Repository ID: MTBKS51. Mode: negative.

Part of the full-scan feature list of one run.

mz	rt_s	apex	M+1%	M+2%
858.836	43	1.5e2	-	-
500.911	43	1.0e3	-	-
502.911	43	7.4e2	-	-
386.934	43	6.6e2	41	52
501.914	43	6.5e2	-	-
402.910	43	6.3e2	34	41
274.955	43	5.9e2	21	-
174.953	43	3.6e2	-	-
615.893	43	2.6e2	-	-
730.871	43	2.6e2	68	53
504.911	43	2.4e2	-	-
646.847	43	1.9e2	46	48
729.873	43	1.8e2	-	-
974.813	43	1.7e2	75	63
618.882	43	1.6e2	43	-
844.850	43	1.3e2	82	84
130.974	43	1.1e2	-	-
634.862	43	1.1e2	36	-
1104.770	43	1.0e2	73	59
843.847	43	1.0e2	-	-
1088.788	43	9.8e1	-	-
842.854	43	8.3e1	-	-
288.932	44	7.0e2	21	-
516.889	44	6.4e2	52	57
114.985	44	4.4e2	-	-
630.868	44	3.7e2	65	75
614.893	44	3.5e2	-	-
616.891	44	3.5e2	-	-
744.848	44	2.8e2	73	94
532.870	44	2.1e2	45	-
860.825	44	2.1e2	71	62
728.875	44	1.8e2	-	-
859.833	44	1.6e2	-	-
418.890	44	1.5e2	-	-
990.791	44	1.3e2	64	-
304.910	44	1.3e2	-	-
874.804	44	1.3e2	83	-
972.808	44	1.3e2	80	-
761.829	44	1.2e2	-	-
520.885	44	1.1e2	-	-
115.988	44	9.3e1	-	-
877.802	44	9.0e1	75	-
428.907	44	7.6e1	-	-
1218.741	44	7.6e1	-	-
760.829	44	1.6e2	-	-
763.822	44	8.6e1	-	-
274.953	45	6.7e2	-	-
273.957	45	6.0e2	-	-
290.934	45	1.5e2	-	-
116.985	45	8.2e1	-	-
242.936	46	1.3e3	18	-
158.972	46	1.2e3	-	-
160.976	46	2.8e2	-	-
159.978	46	2.8e2	-	-
326.897	47	1.0e3	-	-
296.879	47	8.1e2	-	-
548.759	47	5.5e2	-	-
464.800	47	5.2e2	-	-
632.718	47	4.5e2	-	-
328.897	47	3.2e2	-	-
466.798	47	1.9e2	-	-
212.920	47	3.0e2	-	-
112.985	47	1.4e2	-	-
130.958	48	2.3e2	-	-
128.956	48	2.8e3	-	-
562.674	48	2.8e2	-	-
388.794	48	2.2e2	-	-
131.082	48	1.1e2	-	-
333.055	49	3.4e2	-	-
538.742	49	7.7e1	-	-
118.929	49	7.5e2	-	-
187.995	49	6.1e2	-	-
257.064	49	8.2e1	-	-
104.032	50	8.7e2	-	-
131.043	50	6.9e2	-	-
173.102	50	4.1e2	-	-
137.917	50	2.6e2	-	-
162.934	51	4.2e3	-	-
164.937	51	4.1e2	-	-
132.028	51	1.7e2	-	-
740.623	51	6.4e2	-	-
639.671	51	6.1e2	-	-
364.837	51	5.7e2	-	-
538.721	51	4.9e2	-	-
742.621	51	3.7e2	-	-
876.564	51	3.1e2	-	-
768.642	51	3.1e2	-	-
674.656	51	2.9e2	-	-
641.672	51	2.7e2	-	-
540.720	51	2.1e2	-	-
777.605	51	2.0e2	-	-
263.890	51	1.9e2	-	-
573.704	51	1.9e2	-	-
366.839	51	1.9e2	-	-
744.623	51	1.4e2	-	-
555.693	51	1.3e2	-	-
195.047	51	1.0e2	-	-
772.639	51	9.3e1	-	-
399.819	52	2.0e2	-	-
500.771	52	1.4e2	-	-
437.772	52	1.2e2	-	-
601.718	52	1.2e2	-	-
703.949	52	1.1e2	-	-
434.796	52	9.1e1	-	-
146.044	53	1.3e2	-	-
245.041	53	1.6e2	-	-
165.038	53	1.1e2	-	-
353.085	53	9.2e1	-	-
299.024	54	1.1e2	-	-
316.739	54	3.3e2	-	-
602.996	54	1.5e2	-	-
504.755	54	9.6e1	-	-
565.039	55	4.6e2	-	-
318.736	55	1.8e2	-	-
126.906	55	1.1e2	-	-
368.826	55	9.7e1	-	-
606.064	55	1.8e2	-	-
575.007	56	4.9e2	-	-
197.917	56	2.1e2	-	-
262.058	56	2.0e2	-	-
232.893	56	1.8e2	-	-
261.070	56	1.5e2	-	-
955.071	56	1.3e2	-	-
945.109	56	8.2e1	-	-
439.072	56	2.6e3	-	-
700.133	56	2.3e3	-	-
436.034	56	1.2e3	-	-
404.099	56	8.6e2	-	-
422.022	56	4.4e2	-	-
440.084	56	4.4e2	39	-
337.073	56	4.1e2	-	-
702.134	56	3.7e2	-	-
836.062	56	3.6e2	-	-
209.063	56	3.4e2	-	-
601.129	56	2.9e2	-	-
379.081	56	2.8e2	-	-
437.047	56	2.4e2	-	-
390.050	56	2.3e2	-	-
1004.212	56	2.0e2	-	-
452.035	56	1.6e2	-	-
1297.193	56	1.5e2	-	-
179.052	56	1.5e2	-	-
1216.136	56	1.3e2	60	-
571.972	56	1.3e2	-	-
566.150	56	1.2e2	-	-
242.073	56	1.1e2	-	-
683.213	56	1.1e2	-	-
431.961	56	1.1e2	-	-
643.163	56	1.1e2	-	-
259.015	56	1.1e2	-	-
971.997	56	9.0e1	-	-
835.029	56	8.7e1	-	-
559.928	56	8.0e1	-	-
755.007	57	1.4e3	27	31
359.024	57	1.2e3	-	-
360.019	57	1.1e3	-	-
493.947	57	7.3e2	14	23
341.104	57	7.1e2	18	-
458.973	57	4.0e2	-	-
175.022	57	4.0e2	-	-
540.043	57	3.1e2	-	-
611.136	57	2.4e2	-	-
115.001	57	2.2e2	-	-
833.024	57	2.0e2	-	-
361.031	57	1.4e2	-	-
760.065	57	1.3e2	-	-
913.255	57	1.2e2	-	-
450.054	57	1.2e2	-	-
1152.010	57	9.1e1	-	-
874.012	57	8.6e1	-	-
890.940	57	1.6e2	-	-
892.939	57	1.0e2	-	-
703.059	59	2.1e2	30	34
133.012	59	1.8e2	-	-
741.018	59	1.1e2	-	-
306.071	59	8.5e2	16	8
344.028	59	3.0e2	-	-
272.086	59	1.4e2	-	-
442.000	59	1.2e2	24	-
629.876	60	1.7e2	23	39
232.884	60	1.3e2	-	-
495.941	60	1.2e2	-	-
756.008	61	1.1e2	-	-
565.041	62	5.0e2	20	8
175.021	76	1.4e2	-	-
422.020	80	4.4e2	14	-
781.214	80	1.1e2	31	-
337.074	82	3.0e2	14	-
390.049	82	2.2e2	-	-
344.028	87	3.0e2	-	-
704.049	87	8.1e1	-	-
143.044	88	1.2e2	-	-
359.011	88	4.8e2	-	-
666.067	88	2.6e2	64	26
254.075	88	1.8e2	15	-
307.078	88	1.6e2	-	-
128.033	88	1.1e2	-	-
210.086	88	9.8e1	-	-
288.065	88	8.9e1	18	-
306.069	89	1.0e3	-	-
272.085	89	2.6e2	-	-
703.059	89	2.0e2	-	-
651.108	89	1.4e2	31	21
705.041	89	1.0e2	36	-
361.008	89	9.6e1	-	-
308.072	89	9.4e1	-	-
665.102	89	9.0e1	-	-
360.011	90	4.4e2	16	-
540.049	93	3.2e2	20	-
540.046	93	2.9e2	22	-
1021.127	94	9.5e1	34	-
456.936	96	7.5e1	-	-
833.023	98	8.0e1	-	-
436.035	98	6.3e2	20	-
833.033	99	8.4e1	33	-
756.012	101	3.5e2	-	-
358.003	102	3.0e3	-	-
359.023	102	1.2e3	-	-
360.017	102	1.0e3	-	-
757.008	102	4.1e2	28	17
739.035	102	1.3e2	-	-
741.022	102	1.2e2	32	-
274.988	102	8.7e1	-	-
1152.001	102	7.7e1	-	-
769.966	102	3.0e2	31	27
1130.012	102	1.1e2	63	69
755.007	103	1.3e3	-	-
361.032	103	1.5e2	-	-
259.012	103	1.4e2	-	-
717.048	103	9.6e1	34	-
161.984	103	9.4e1	-	-
690.009	104	1.1e2	-	-
526.945	104	1.1e2	38	-
913.253	106	7.9e1	-	-
436.034	109	8.4e1	-	-
330.115	111	1.2e2	-	-
763.208	112	3.3e2	33	-
611.136	114	9.0e2	25	14
631.165	114	1.4e2	34	-
665.053	114	8.7e1	38	38
513.140	115	2.3e2	23	-
631.171	115	1.0e2	44	-
1241.380	117	8.2e1	-	-
645.181	119	2.6e2	32	-
515.157	119	1.9e2	23	-
763.207	119	2.8e2	-	-
450.049	121	8.7e2	17	13
647.199	121	1.9e2	33	-
685.171	124	8.8e1	-	-
645.182	126	2.3e2	26	-
340.123	131	1.5e2	-	-
718.041	133	2.0e2	35	-
783.042	133	7.9e2	31	33
767.068	133	3.2e2	-	-
799.997	133	2.7e2	-	-
1172.054	134	1.0e3	58	-
1171.048	134	7.1e2	-	-
1175.059	134	2.5e2	86	-
895.965	134	1.0e2	-	-
770.047	134	9.6e1	-	-
1180.061	134	9.0e1	-	-
873.183	134	8.9e1	-	-
371.599	134	1.3e2	-	-
1156.094	134	1.2e2	-	-
371.992	135	4.3e3	-	-
877.953	135	1.2e2	-	-
878.964	135	1.2e2	-	-
1547.101	135	7.5e1	-	-
374.019	135	3.6e3	10	-
453.000	135	7.7e2	-	-
1491.179	135	1.2e2	67	-
194.010	135	1.1e2	-	-
1544.096	135	1.1e2	100	-
863.002	135	8.0e1	-	-
451.990	136	6.4e3	-	-
745.081	136	5.9e3	24	21
373.016	136	3.9e3	-	-
372.631	136	2.8e3	-	-
825.039	136	2.4e3	26	28
665.128	136	9.8e2	29	19
130.030	136	9.1e2	10	7
453.993	136	8.5e2	15	8
372.888	136	6.8e2	-	-
1118.137	136	6.7e2	38	36
531.952	136	6.5e2	19	22
374.593	136	6.0e2	-	-
904.998	136	4.8e2	26	-
1198.095	136	3.9e2	36	43
320.957	136	1.7e2	-	-
1278.052	136	1.6e2	52	-
614.048	136	1.6e2	26	21
209.988	136	1.5e2	-	-
1571.149	136	1.5e2	67	73
749.080	136	1.5e2	-	-
227.022	136	1.4e2	-	-
373.426	136	1.2e2	-	-
1651.098	136	9.0e1	-	-
260.015	136	8.6e1	-	-
470.011	136	8.0e1	-	-
694.003	136	7.5e1	-	-
372.485	136	2.6e3	-	-
372.322	136	1.4e3	-	-
259.007	136	7.7e2	-	-
373.257	136	6.1e2	-	-
274.986	136	4.4e2	12	13
240.999	136	4.1e2	-	-
373.606	136	3.8e2	-	-
290.982	136	2.4e2	-	-
534.094	136	2.2e2	-	-
195.030	136	2.1e2	-	-
209.990	136	1.6e2	-	-
292.085	136	1.3e2	16	-
194.012	136	1.2e2	-	-
376.050	137	9.4e1	-	-
1135.168	137	7.7e1	54	41
1174.056	138	5.4e2	-	-
1142.098	138	1.5e2	46	-
797.996	139	1.1e3	31	-
769.049	139	3.9e2	26	21
896.972	139	9.7e1	-	-
1177.053	139	8.5e1	93	-
909.154	139	5.8e2	37	25
1282.213	139	5.2e2	49	42
800.998	139	1.3e2	-	-
768.072	139	1.3e2	-	-
718.043	140	2.2e2	-	-
1069.218	140	2.1e2	51	-
536.104	140	1.8e2	-	-
470.959	141	1.3e2	-	-
418.079	142	2.4e2	25	16
418.083	143	2.9e2	21	13
466.067	143	8.7e1	-	-
464.067	144	4.3e2	-	-
534.094	147	8.7e1	-	-
303.068	148	3.0e2	-	-
164.070	154	1.2e2	-	-
338.085	154	2.4e2	-	-
406.027	154	2.1e2	-	-
176.034	154	7.9e1	-	-
463.043	155	4.9e2	26	14
479.036	155	4.0e2	25	15
477.023	155	3.6e2	25	-
315.068	160	3.5e2	15	-
382.094	160	9.4e1	-	-
374.050	160	9.1e2	-	-
375.060	160	1.6e2	-	-
376.054	160	1.6e2	-	-
450.053	161	1.6e2	-	-
322.091	161	1.4e2	-	-
376.049	161	1.1e2	-	-
138.053	165	2.2e2	10	-
374.043	165	7.7e1	-	-
504.081	167	2.2e2	20	-
495.072	168	2.0e2	22	-
478.073	171	2.9e3	-	-
479.084	171	7.1e2	-	-
480.081	171	6.3e2	-	-
414.088	171	7.6e1	-	-
353.097	172	1.0e2	-	-
197.044	172	9.7e1	-	-
432.098	176	9.4e1	-	-
569.186	177	1.2e2	-	-
484.973	178	1.1e2	-	-
386.036	178	2.8e3	-	-
387.055	178	8.3e2	-	-
388.053	178	6.1e2	16	-
727.188	178	2.9e2	28	-
322.091	181	7.5e1	-	-
408.041	185	1.1e2	-	-
422.041	187	9.7e2	15	-
518.957	187	1.4e2	27	19
421.047	188	9.9e2	-	-
436.036	188	5.9e2	17	20
508.091	188	1.5e2	-	-
324.136	190	3.7e2	-	-
700.184	190	3.3e2	58	22
671.230	190	1.1e2	-	-
412.021	190	8.3e1	-	-
285.049	192	1.3e3	-	-
286.063	192	2.8e2	-	-
624.040	192	1.7e2	-	-
153.017	192	1.3e2	-	-
152.009	192	1.1e2	-	-
429.977	193	1.1e2	-	-
203.081	193	1.2e2	-	-
388.070	197	4.1e2	-	-
343.066	198	1.5e2	16	-
551.171	198	5.0e2	28	-
496.101	202	1.7e2	-	-
591.018	202	1.4e2	-	-
493.088	203	2.8e3	-	-
494.095	203	2.5e3	-	-
428.102	203	4.3e2	-	-
993.071	203	2.4e2	39	-
985.207	203	1.4e2	-	-
962.138	203	9.6e1	-	-
940.155	203	8.2e2	42	33
572.058	203	3.2e2	19	-
860.204	203	2.3e2	-	-
1441.140	203	1.3e2	128	-
